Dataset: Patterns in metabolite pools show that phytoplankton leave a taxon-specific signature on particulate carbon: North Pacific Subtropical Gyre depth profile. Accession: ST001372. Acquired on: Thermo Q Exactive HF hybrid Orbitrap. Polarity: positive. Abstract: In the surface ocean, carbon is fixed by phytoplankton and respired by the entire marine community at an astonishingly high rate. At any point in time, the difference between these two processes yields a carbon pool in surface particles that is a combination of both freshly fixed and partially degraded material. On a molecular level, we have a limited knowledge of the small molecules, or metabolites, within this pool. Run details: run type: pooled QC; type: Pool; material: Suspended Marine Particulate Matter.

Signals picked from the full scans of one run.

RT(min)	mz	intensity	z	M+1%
0.02	97.029	8.9e4	-	-
0.02	102.100	2.3e4	-	-
0.02	109.029	4.1e4	-	-
0.02	185.154	2.0e4	-	-
0.03	214.900	7.5e4	-	-
0.03	208.032	2.2e4	-	-
0.04	101.097	3.2e5	-	-
0.04	123.044	4.5e4	-	-
0.04	185.190	2.1e4	-	-
0.04	299.062	1.5e5	-	-
0.04	298.086	6.0e4	-	-
0.05	208.043	5.5e4	1	20
0.05	520.139	2.0e4	-	-
0.06	143.143	2.5e4	-	-
0.07	164.118	2.8e5	1	9
0.07	202.109	2.2e5	-	-
0.07	167.093	1.4e5	-	-
0.07	98.048	1.3e5	-	-
0.07	109.040	1.3e5	-	-
0.07	180.090	6.4e4	-	-
0.07	226.089	6.0e4	-	-
0.07	100.064	5.0e4	-	-
0.07	125.084	4.4e4	-	-
0.07	154.061	4.4e4	-	-
0.07	94.040	2.2e4	-	-
0.07	218.085	2.0e4	-	-
0.08	96.056	7.2e4	-	-
0.08	135.067	7.0e4	-	-
0.08	104.035	5.9e4	-	-
0.08	180.113	4.7e4	-	-
0.08	92.037	2.2e4	-	-
0.09	156.991	2.6e5	-	-
0.09	184.540	1.5e5	-	-
0.09	112.018	1.2e5	-	-
0.09	169.109	1.0e5	-	-
0.09	252.973	7.0e4	-	-
0.09	214.054	5.2e4	-	-
0.09	191.129	4.5e4	-	-
0.09	165.046	4.3e4	-	-
0.09	190.109	3.9e4	-	-
